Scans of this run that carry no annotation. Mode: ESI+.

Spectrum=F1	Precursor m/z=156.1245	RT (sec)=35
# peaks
86.0725   0.10
97.9925   0.04
100.9453   0.07
106.9933   0.18
113.0810   0.14
113.9647   0.05
115.9616   0.10
116.9765   0.04
125.0020   0.06
126.9538   0.05
126.9955   0.05
128.0484   0.04
132.9800   0.04
133.9766   0.08
138.0561   0.06
147.0363   0.06
153.0511   0.07
156.1252   1.00

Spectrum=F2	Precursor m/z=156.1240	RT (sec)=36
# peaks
88.0877   0.08
90.9525   0.07
97.0669   0.07
106.9936   0.08
113.0812   0.09
116.9780   0.06
126.9532   0.07
128.0203   0.05
132.9584   0.08
143.0539   0.11
156.1256   1.00

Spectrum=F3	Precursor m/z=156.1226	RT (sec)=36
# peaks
78.9980   0.07
81.0683   0.06
83.0498   0.05
86.9919   0.06
113.0816   0.13
113.9623   0.12
114.0857   0.04
118.9425   0.09
123.0470   0.10
125.0003   0.05
131.9745   0.08
134.0350   0.07
139.0967   0.05
156.1259   1.00

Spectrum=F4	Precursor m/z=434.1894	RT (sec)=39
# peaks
169.0983   0.19
182.1255   0.06
183.1138   0.09
214.8694   0.08
234.1271   0.09
241.1306   0.12
259.1403   0.08
260.1420   0.10
261.0768   0.09
281.1409   0.06
288.1311   0.08
306.1329   0.14
309.0354   0.09
314.9227   0.07
323.1603   0.09
332.2200   0.06
334.9754   0.07
337.9475   0.07
346.0249   0.06
376.0780   0.09
378.9982   0.07
380.8518   0.07
392.1809   0.07
396.1205   0.07
407.9482   0.10
409.2278   0.08
417.1532   0.06
434.1856   1.00

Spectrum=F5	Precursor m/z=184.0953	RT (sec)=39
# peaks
97.9700   0.51
98.9705   0.08
113.9638   0.36
115.9755   0.05
118.9434   0.06
131.9770   0.05
139.0356   0.07
141.9587   1.00
153.9812   0.06
159.9691   0.61
161.9706   0.06
166.1011   0.06
178.9806   0.07

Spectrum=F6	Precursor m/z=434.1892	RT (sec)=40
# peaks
129.1417   0.05
169.0943   0.13
201.0732   0.05
207.0506   0.04
208.0679   0.04
215.0042   0.04
235.2144   0.05
252.0793   0.04
257.2006   0.06
260.0656   0.04
289.1720   0.07
304.1169   0.08
322.1426   0.04
323.1681   0.04
338.1271   0.04
347.1006   0.04
354.9427   0.04
355.0695   0.05
357.2325   0.04
374.1156   0.06
374.1672   0.04
376.1571   0.06
387.0691   0.06
389.1635   0.04
392.1764   0.07
416.1856   0.06
418.1686   0.06
434.1878   1.00

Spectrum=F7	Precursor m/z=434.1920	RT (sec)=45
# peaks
127.0865   0.13
131.9981   0.05
151.0863   0.04
153.0124   0.05
169.0959   0.23
190.8708   0.05
198.0842   0.06
202.0793   0.05
218.0941   0.04
240.1797   0.04
250.9074   0.07
251.1843   0.04
254.1726   0.05
257.1957   0.06
267.0790   0.05
272.1430   0.06
277.0846   0.06
290.1620   0.04
306.1266   0.10
321.1265   0.10
323.1587   0.05
325.1631   0.06
338.0139   0.06
351.2188   0.07
374.1688   0.08
392.1755   0.06
416.2017   0.05
434.1873   1.00

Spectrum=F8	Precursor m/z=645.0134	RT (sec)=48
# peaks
173.0788   0.74
185.0319   0.88
289.0927   0.79
327.0766   0.41
345.1067   0.48
353.0965   0.67
426.4304   1.00
443.2828   0.79
459.8932   0.48
495.4960   0.55
498.5417   0.83
510.0077   0.55
518.4343   0.50
535.8007   0.38
536.7850   0.41
546.2269   0.41
556.2969   0.60
556.8267   0.48
559.3453   0.79
561.0786   0.50
566.8583   0.60
602.0182   0.43
605.1812   0.38

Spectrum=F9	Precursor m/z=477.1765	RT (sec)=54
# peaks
119.0842   0.06
128.0044   0.07
137.9839   0.06
152.0386   0.07
182.0491   0.07
192.0363   0.07
193.9404   0.05
211.9566   0.05
220.1157   0.12
236.0848   0.06
245.8494   0.04
256.1537   0.05
258.0686   0.22
259.0689   0.06
276.0762   0.67
277.0826   0.10
294.0849   0.15
341.9966   0.04
345.1116   0.04
350.1332   0.09
357.0190   0.05
374.0249   0.05
385.1681   0.08
427.3488   0.04
457.2004   0.04
459.1615   0.09
470.3318   0.06
477.1754   1.00

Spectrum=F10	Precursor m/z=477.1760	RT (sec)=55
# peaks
108.0875   0.03
128.0034   0.04
145.9789   0.04
146.0160   0.10
155.9962   0.04
164.0262   0.08
174.0107   0.05
200.0606   0.20
202.0018   0.06
218.0700   0.07
228.0529   0.04
258.0659   0.36
259.0708   0.10
271.8791   0.03
274.0362   0.04
276.0781   0.90
277.0682   0.03
278.0688   0.04
279.0813   0.04
294.0849   0.10
324.0534   0.04
327.0503   0.05
337.1455   0.06
347.1179   0.10
365.0266   0.04
459.1676   0.09
461.1656   0.07
477.1782   1.00

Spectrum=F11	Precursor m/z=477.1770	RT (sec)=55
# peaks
128.0016   0.12
129.0071   0.04
146.0127   0.06
155.9958   0.06
160.9891   0.05
184.0024   0.05
200.0345   0.05
200.0579   0.10
201.8544   0.04
204.0534   0.04
210.0450   0.05
218.0745   0.06
220.0084   0.05
222.1278   0.06
228.0570   0.12
233.0705   0.04
244.0292   0.04
258.0701   0.39
274.3262   0.04
276.0769   0.73
277.0769   0.08
294.0859   0.06
301.0666   0.05
368.1282   0.06
429.1534   0.06
460.1770   0.05
475.4158   0.04
477.1747   1.00

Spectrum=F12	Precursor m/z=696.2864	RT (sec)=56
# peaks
128.0033   0.02
200.0628   0.05
210.0449   0.04
218.0703   0.05
228.0539   0.05
258.0666   0.17
276.0759   0.22
294.0856   0.05
347.1165   0.04
459.1630   0.06
477.1769   1.00
477.8938   0.02
478.1777   0.19
479.1915   0.03
481.1594   0.03
653.3856   0.02

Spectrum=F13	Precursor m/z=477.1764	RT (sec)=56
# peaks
124.0783   0.04
128.0026   0.20
146.0151   0.05
155.9965   0.04
167.9969   0.05
200.0621   0.12
203.0183   0.08
205.0115   0.05
217.1065   0.09
219.0747   0.07
228.0518   0.12
245.1939   0.07
257.0332   0.07
258.0127   0.04
258.0664   0.41
259.0757   0.10
276.0747   0.83
279.0352   0.06
294.0817   0.17
296.9673   0.05
329.0840   0.05
341.0294   0.04
347.1130   0.07
415.0847   0.05
459.1577   0.09
461.1538   0.05
474.2525   0.05
477.1766   1.00

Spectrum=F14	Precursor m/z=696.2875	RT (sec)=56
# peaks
127.9994   0.03
190.0712   0.03
200.0625   0.05
218.0695   0.06
220.0185   0.03
220.0918   0.04
242.1047   0.03
242.8600   0.02
258.0685   0.26
259.0686   0.04
276.0750   0.33
277.0805   0.04
294.0846   0.05
324.0064   0.03
347.1085   0.04
349.1233   0.03
388.1325   0.04
447.1469   0.03
459.1605   0.05
467.1683   0.03
477.1757   1.00
478.1807   0.20
479.1288   0.03
479.1733   0.05
480.1783   0.04
481.1537   0.03
588.7220   0.03
594.0009   0.03

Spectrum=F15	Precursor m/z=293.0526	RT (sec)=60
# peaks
112.9970   0.09
125.0206   0.06
131.0098   0.07
133.0144   0.09
133.1043   0.07
146.0580   0.07
151.0290   0.10
159.0155   0.05
159.0329   0.09
177.0435   0.17
185.9630   0.06
190.0480   0.07
195.0495   0.05
203.9991   0.18
221.0672   0.09
222.0076   0.25
232.9913   0.10
244.9818   0.06
246.0161   0.07
247.0457   0.42
248.0528   0.08
249.0392   0.12
250.0018   0.05
264.0142   0.06
265.0593   1.00
266.9043   0.08
282.0387   0.05

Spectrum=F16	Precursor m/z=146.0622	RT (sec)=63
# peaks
104.0315   0.05
117.0570   0.10
118.0674   0.11
122.0140   0.04
128.0481   0.03
128.9369   0.06
129.0508   0.03
134.0325   0.05
146.0592   1.00

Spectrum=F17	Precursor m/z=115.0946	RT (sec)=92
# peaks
79.0523   0.32
84.0538   0.52
90.9441   1.00
92.9491   0.32
100.9438   0.44
115.0926   0.86

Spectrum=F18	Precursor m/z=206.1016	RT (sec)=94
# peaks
101.9483   0.02
110.8845   0.04
117.0691   0.06
118.0661   0.16
121.0278   0.02
125.9873   0.04
128.0496   0.03
130.0648   0.07
132.0795   0.15
142.0664   0.02
143.0528   0.05
144.0014   0.03
144.0828   0.18
145.0860   0.07
146.0598   0.47
147.0585   0.04
148.1261   0.02
159.0791   0.06
167.0375   0.03
170.0621   0.09
177.0020   0.04
188.0202   0.02
188.0716   1.00
189.0784   0.09
194.9995   0.03
201.0103   0.04
204.0117   0.04

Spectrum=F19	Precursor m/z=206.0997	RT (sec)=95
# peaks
83.0850   0.05
105.0745   0.05
115.0550   0.04
117.0618   0.04
118.0654   0.16
125.0253   0.06
130.0652   0.04
132.0797   0.03
144.0412   0.03
144.0792   0.21
146.0594   0.54
147.0661   0.17
156.0630   0.04
159.0905   0.07
160.0800   0.03
165.9124   0.04
170.0262   0.03
186.9512   0.05
188.0701   1.00
189.0779   0.20
195.0078   0.07

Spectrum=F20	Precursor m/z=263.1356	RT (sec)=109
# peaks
134.9518   0.03
159.0905   0.06
172.0413   0.06
179.1072   0.05
193.0627   0.05
199.0456   0.03
217.0979   0.03
217.9800   0.04
221.9836   0.04
261.1297   1.00
263.1366   0.58

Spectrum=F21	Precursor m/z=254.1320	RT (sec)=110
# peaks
89.0609   0.65
90.0623   0.13
103.0397   0.35
121.0891   0.15
123.0942   0.07
131.0737   0.07
133.0859   0.49
147.0662   0.11
151.0954   0.08
177.1115   0.09
198.9254   0.05
207.1298   0.28
223.0562   0.06
229.9461   0.05
235.1127   0.12
239.1495   1.00
251.1154   0.05

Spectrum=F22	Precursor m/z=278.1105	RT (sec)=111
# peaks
119.0377   0.07
136.0578   0.11
139.0476   0.11
159.0140   0.12
161.9486   0.06
170.9678   0.08
189.9953   0.10
216.9189   0.12
218.1121   0.17
231.0723   0.08
236.1715   0.08
236.9500   0.22
238.9461   0.10
254.9017   0.10
255.0379   0.17
259.1165   0.12
275.0831   0.07
275.1129   0.09
276.1129   1.00
276.2299   0.07

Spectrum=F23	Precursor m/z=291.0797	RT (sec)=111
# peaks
115.0067   0.06
145.1004   0.03
151.0883   0.04
157.0434   0.05
158.9815   0.04
163.0256   0.04
177.0424   0.08
203.0642   0.06
204.0614   0.04
207.0534   0.08
208.0590   0.03
221.0697   0.06
230.0575   0.04
240.0868   0.04
249.0352   0.09
250.0496   0.05
262.9372   0.04
265.0735   0.05
265.0964   0.04
268.0088   0.05
272.1746   0.03
273.9742   0.04
277.0451   0.03
289.0908   1.00
291.0789   0.58

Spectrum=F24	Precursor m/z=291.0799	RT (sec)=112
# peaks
84.0435   0.02
132.9598   0.03
159.0357   0.04
160.9928   0.02
163.0254   0.02
177.0448   0.03
188.0302   0.02
231.0841   0.07
232.0919   0.03
233.0638   0.02
249.0386   0.02
253.0440   0.03
289.0903   1.00
291.0812   0.46

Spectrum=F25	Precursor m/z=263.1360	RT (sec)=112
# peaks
261.1316   1.00
263.1337   0.28

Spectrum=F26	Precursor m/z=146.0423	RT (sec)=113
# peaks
86.0631   0.04
89.0571   0.03
95.0115   0.02
100.9901   0.03
103.0414   0.02
113.0363   0.10
117.0363   0.03
122.0192   0.03
123.9690   0.02
126.0448   0.28
126.9429   0.03
132.0435   0.06
132.9804   0.03
133.0362   0.11
134.0332   0.03
135.0470   0.04
142.0390   0.16
146.0428   1.00

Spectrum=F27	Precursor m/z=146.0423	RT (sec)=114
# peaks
95.0280   0.05
104.0328   0.06
114.9705   0.03
117.0376   0.17
118.9388   0.03
125.0276   0.05
126.0443   0.16
127.9939   0.05
132.0436   0.04
133.0179   0.05
133.0350   0.11
135.0444   0.05
135.9432   0.03
141.9870   0.03
142.0419   0.14
146.0414   1.00

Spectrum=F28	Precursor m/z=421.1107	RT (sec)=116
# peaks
151.0336   0.07
170.9636   0.07
174.9155   0.04
177.0713   0.05
184.0215   0.06
196.9202   0.05
206.0006   0.04
212.1505   0.08
218.1237   0.04
221.0802   0.07
226.0719   0.05
239.0872   0.08
240.0876   0.06
259.0740   0.10
287.1443   0.06
293.0711   0.05
295.1906   0.05
313.1982   0.05
319.8533   0.06
329.1821   0.04
337.1730   0.05
375.1552   0.04
381.9323   0.04
386.1057   0.05
401.0992   0.04
411.0131   0.05
421.1115   1.00

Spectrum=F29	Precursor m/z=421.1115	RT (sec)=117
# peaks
149.0161   0.06
167.0659   0.04
167.1089   0.07
171.0786   0.05
180.0630   0.04
212.0014   0.07
215.0411   0.04
227.2015   0.03
228.9556   0.07
231.1212   0.07
239.0867   0.07
239.1480   0.04
258.1238   0.05
276.0773   0.04
307.1313   0.04
313.2050   0.05
317.9362   0.04
339.1195   0.03
349.0412   0.05
360.1302   0.04
362.4130   0.05
376.8108   0.06
377.1193   0.04
387.9995   0.08
401.9865   0.04
402.1341   0.05
404.0959   0.04
421.1137   1.00

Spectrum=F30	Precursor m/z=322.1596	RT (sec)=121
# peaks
132.0434   0.07
136.0411   0.05
143.0801   0.04
145.0290   0.06
159.0372   0.07
164.0673   0.11
179.1495   0.03
182.0836   0.03
202.9917   0.06
207.0558   0.04
209.9962   0.09
217.0963   0.10
244.0484   0.08
250.9908   0.05
251.0873   0.11
277.0713   0.06
277.0963   0.05
280.1682   0.08
297.1513   0.05
303.0663   0.04
303.1424   1.00
304.1463   0.17
307.1145   0.05
314.2778   0.04
320.1306   0.05

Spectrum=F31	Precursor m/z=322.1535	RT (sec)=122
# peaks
75.0286   0.09
115.0244   0.11
125.0799   0.09
133.9575   0.09
136.0757   0.21
137.0794   0.08
164.0722   0.08
170.0591   0.11
173.9922   0.07
182.0828   0.27
192.9829   0.07
212.0543   0.09
213.9745   0.08
220.0550   0.11
223.1080   0.10
238.9042   0.10
260.0094   0.10
263.8941   0.07
267.1110   0.14
275.0994   0.12
277.1159   0.11
279.8582   0.07
285.1643   0.07
297.9288   0.07
303.1411   1.00
304.1023   0.14
304.1454   0.28
322.1500   0.13

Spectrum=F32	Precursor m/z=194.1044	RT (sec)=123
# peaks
86.9725   0.05
99.9850   0.05
102.9528   0.10
105.0661   0.06
107.9558   0.04
133.0645   0.04
135.0429   0.11
136.0464   0.07
150.0526   0.13
171.0148   0.06
174.0587   0.04
174.1233   0.04
175.9675   0.06
178.0685   0.04
179.0812   0.21
194.1049   1.00

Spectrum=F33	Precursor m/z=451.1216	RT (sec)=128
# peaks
84.0438   0.06
116.0800   0.09
117.0686   0.06
123.0872   0.06
125.0849   0.05
142.9769   0.05
147.1174   0.06
151.0355   0.12
177.0533   0.05
201.0250   0.06
201.0806   0.05
227.9199   0.05
237.1299   0.07
257.1178   0.05
284.2200   0.05
309.0084   0.05
331.1722   0.22
332.1850   0.08
335.1140   0.07
345.0726   0.07
358.0824   0.05
362.0443   0.05
374.0124   0.05
381.1830   0.05
424.8273   0.08
449.1405   0.05
449.2755   0.05
451.1239   1.00

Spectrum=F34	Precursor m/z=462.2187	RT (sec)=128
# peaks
116.0719   0.23
127.0888   0.25
133.0854   0.24
155.1065   0.24
164.0108   0.25
167.0757   0.31
169.0900   0.38
176.0737   0.25
195.0604   0.27
203.0773   0.25
210.0705   0.30
215.1365   0.26
253.1038   0.37
270.1156   0.23
277.0974   0.29
280.1132   0.22
281.0828   0.22
287.1541   0.35
320.1405   0.21
327.0327   0.27
337.1727   0.25
347.1581   0.42
381.0873   0.25
384.2037   0.35
415.0962   0.22
459.1126   0.36
460.1230   0.40
462.2173   1.00

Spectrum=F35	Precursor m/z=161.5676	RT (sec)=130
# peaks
96.1242   0.07
104.1379   0.04
113.0381   0.07
124.0291   0.05
124.9868   0.12
125.0370   0.06
126.0448   0.43
127.0534   0.09
135.0496   0.08
138.0375   0.06
139.0530   1.00
141.0482   0.06
142.9953   0.06
145.0157   0.25
146.0201   0.05
148.0574   0.31
148.0806   0.06
149.9750   0.05
150.0111   0.04
150.0496   0.05
151.0514   0.06

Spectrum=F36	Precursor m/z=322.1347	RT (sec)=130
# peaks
163.0249   0.04
189.0461   0.03
233.0704   0.03
262.1373   0.08
277.0932   0.10
313.0952   0.02
319.1331   0.05
320.0973   0.05
320.1401   1.00
322.1360   0.16

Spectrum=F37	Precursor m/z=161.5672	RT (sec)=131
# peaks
84.0155   0.07
95.0282   0.04
100.9926   0.12
102.9892   0.04
104.0318   0.04
117.0399   0.13
124.9977   0.04
126.0459   0.27
135.0023   0.03
135.0502   0.11
137.0118   0.04
139.0520   1.00
140.0520   0.05
141.0458   0.04
144.0735   0.04
145.0204   0.14
148.0566   0.15

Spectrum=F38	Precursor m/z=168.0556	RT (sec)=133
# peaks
84.9602   0.04
89.0082   0.02
109.0751   0.02
111.0209   0.02
116.9641   0.02
117.0397   0.06
124.0477   0.02
125.9865   0.01
126.0456   0.21
126.9749   0.02
130.0445   0.02
133.0161   0.02
133.0351   0.03
133.9850   0.01
139.0518   0.15
143.9981   0.02
145.0202   0.06
146.0445   0.03
147.0404   0.02
148.0560   0.08
149.0936   0.01
155.0471   0.02
160.9925   0.01
163.0235   0.01
168.0551   1.00

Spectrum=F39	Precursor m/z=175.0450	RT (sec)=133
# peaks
95.0291   0.03
113.0370   0.04
116.0212   0.04
116.0909   0.04
117.0439   0.05
118.9103   0.03
120.0245   0.05
124.0299   0.03
126.0437   0.13
133.0336   0.03
146.0432   0.29
146.9568   0.05
154.9267   0.04
155.0539   0.15
156.1426   0.03
157.9675   0.03
158.0039   0.04
175.0452   1.00

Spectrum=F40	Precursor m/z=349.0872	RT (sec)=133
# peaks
110.9778   0.06
129.0726   0.06
143.0047   0.10
144.0858   0.08
164.0630   0.08
168.0620   0.09
176.9781   0.05
177.0176   0.08
177.0464   0.16
205.0139   0.06
206.0964   0.08
207.0508   0.12
214.9213   0.08
221.0701   0.28
251.0764   0.11
255.1868   0.05
265.0725   0.08
291.0872   0.13
305.0916   0.06
309.0886   0.06
319.9937   0.07
324.0359   0.06
329.0863   0.05
331.1031   0.07
333.4143   0.07
344.0428   0.05
347.1670   0.12
349.0851   1.00

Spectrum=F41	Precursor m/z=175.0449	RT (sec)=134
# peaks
114.9698   0.06
117.0387   0.16
126.0450   0.20
128.0605   0.06
133.0345   0.16
133.9272   0.16
146.0417   0.21
151.9368   0.06
158.0063   0.06
175.0439   1.00

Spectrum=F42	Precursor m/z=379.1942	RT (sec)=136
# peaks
151.0654   0.05
160.0127   0.05
197.0297   0.06
207.0416   0.05
217.1306   0.07
221.0885   0.06
225.0811   0.06
238.0964   0.06
239.1283   0.09
245.1017   0.06
259.1345   0.05
261.1124   0.09
303.1446   0.08
310.1720   0.07
311.0929   0.11
335.0266   0.06
343.1286   0.05
345.1569   0.07
352.1016   0.07
355.1959   0.06
361.1353   0.08
361.1597   0.10
364.3049   0.06
367.1052   0.07
370.1584   0.07
377.1404   0.22
377.1755   0.08
379.1934   1.00

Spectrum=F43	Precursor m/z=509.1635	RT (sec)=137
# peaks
85.0285   0.05
135.0181   0.05
137.0820   0.06
155.0719   0.05
171.0627   0.05
185.0963   0.04
193.0450   0.04
205.1203   0.06
221.1230   0.05
223.1216   0.04
238.0734   0.04
239.1313   0.07
261.1290   0.05
265.1051   0.10
266.1647   0.07
273.0859   0.05
299.1301   0.05
302.1451   0.04
311.1268   0.06
317.0472   0.04
349.1832   0.18
375.0698   0.05
377.1490   0.04
475.0771   0.05
485.2191   0.09
488.0757   0.06
506.2862   0.04
509.1631   1.00

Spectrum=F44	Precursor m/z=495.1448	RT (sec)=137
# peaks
89.0606   0.08
158.1159   0.07
164.0718   0.06
180.0253   0.07
189.0248   0.07
231.1067   0.08
259.1633   0.11
265.1073   0.12
290.1927   0.07
295.0030   0.08
298.1185   0.07
349.1535   0.08
364.7903   0.07
374.1105   0.08
375.1995   0.07
376.1848   0.11
380.8495   0.07
391.2081   0.08
416.1767   0.06
419.1971   0.07
425.4356   0.15
429.9670   0.06
438.9988   0.07
445.5056   0.09
461.1500   0.07
469.0799   0.07
493.1727   0.13
495.1476   1.00

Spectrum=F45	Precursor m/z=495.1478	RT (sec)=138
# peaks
115.0720   0.03
160.1128   0.04
171.0859   0.03
177.1161   0.04
195.0524   0.03
198.1153   0.03
199.0781   0.03
201.0544   0.04
239.0877   0.10
245.0879   0.03
248.3112   0.05
303.0132   0.03
309.1233   0.04
324.1897   0.04
331.1741   0.03
333.1112   0.03
341.7159   0.04
352.1083   0.03
375.1850   0.06
376.2134   0.03
386.2164   0.03
394.2334   0.07
409.2168   0.06
435.1600   0.03
448.1103   0.03
467.6883   0.03
493.1614   0.05
495.1475   1.00

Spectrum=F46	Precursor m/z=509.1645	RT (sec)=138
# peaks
122.1001   0.04
125.0922   0.03
156.0831   0.03
195.0661   0.03
196.0487   0.04
203.1641   0.03
216.9715   0.03
225.1622   0.03
237.1052   0.03
256.1008   0.03
259.0842   0.03
287.1639   0.03
288.1797   0.04
293.0793   0.03
331.0328   0.03
331.1703   0.03
337.8102   0.03
349.1952   0.03
367.1150   0.03
384.2119   0.03
414.0593   0.03
415.2009   0.03
454.8181   0.03
473.2620   0.03
490.9993   0.03
491.8302   0.03
507.1810   0.03
509.1665   1.00

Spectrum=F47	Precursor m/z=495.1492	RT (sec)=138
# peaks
134.0620   0.02
138.0957   0.02
151.0330   0.02
190.1099   0.02
193.1571   0.02
209.1123   0.02
225.1636   0.02
257.1056   0.03
263.1632   0.02
272.1570   0.02
287.1655   0.02
294.3195   0.02
300.1028   0.03
303.1491   0.02
327.1471   0.03
328.1390   0.02
343.1999   0.02
350.1346   0.02
359.1205   0.02
375.2042   0.14
376.2083   0.04
420.2514   0.03
424.6593   0.02
475.0493   0.02
478.1869   0.03
493.1740   0.08
493.2128   0.04
495.1477   1.00

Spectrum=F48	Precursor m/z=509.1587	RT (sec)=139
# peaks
147.0476   0.09
150.0511   0.09
151.1452   0.07
156.0775   0.07
159.0840   0.12
208.0822   0.09
217.0575   0.08
221.2531   0.10
228.9144   0.07
237.0926   0.09
251.0777   0.07
258.1491   0.09
269.1368   0.07
271.0286   0.09
299.0783   0.08
302.1116   0.08
321.1297   0.11
331.1607   0.09
334.0423   0.11
366.1307   0.09
416.2074   0.08
429.1677   0.09
429.9319   0.09
433.1644   0.08
442.5437   0.10
445.0019   0.07
507.1518   0.10
509.1635   1.00

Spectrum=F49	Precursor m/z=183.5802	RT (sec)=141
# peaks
97.9689   0.08
98.9727   0.04
100.9974   0.03
113.0355   0.03
117.0375   0.05
126.0468   0.16
139.0529   0.38
140.0542   0.02
141.9598   0.06
145.0177   0.15
148.0576   0.10
159.9762   0.03
161.0659   1.00
161.9734   0.03
162.0661   0.08
163.0285   0.06
181.0340   0.02

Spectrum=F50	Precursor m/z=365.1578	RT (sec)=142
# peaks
305.1583   0.09
306.1613   0.02
363.1628   1.00
365.1593   0.13

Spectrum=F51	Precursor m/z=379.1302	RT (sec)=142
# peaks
119.0039   0.01
145.0174   0.03
159.0349   0.02
163.0302   0.05
164.8300   0.02
177.0468   0.04
189.0424   0.04
203.0622   0.03
207.0553   0.06
209.0629   0.02
221.0718   0.03
222.0188   0.02
233.0729   0.11
247.0852   0.04
248.0345   0.02
251.0776   0.05
259.0839   0.02
265.0989   0.04
277.0988   0.11
291.1064   0.03
292.0616   0.03
293.0699   0.02
295.1057   0.04
319.1366   0.07
321.1270   0.06
331.1497   0.02
377.1445   0.25
379.1311   1.00

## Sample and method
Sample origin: Homo sapiens
Mass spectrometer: maXis impact HD
Study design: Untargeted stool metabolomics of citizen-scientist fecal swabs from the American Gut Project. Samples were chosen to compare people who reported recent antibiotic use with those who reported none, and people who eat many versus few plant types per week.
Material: stool (fecal swab)
Extract: 90% ethanol-water
Method: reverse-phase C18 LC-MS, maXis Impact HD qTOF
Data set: American Gut Phase 1 - Metabolomics
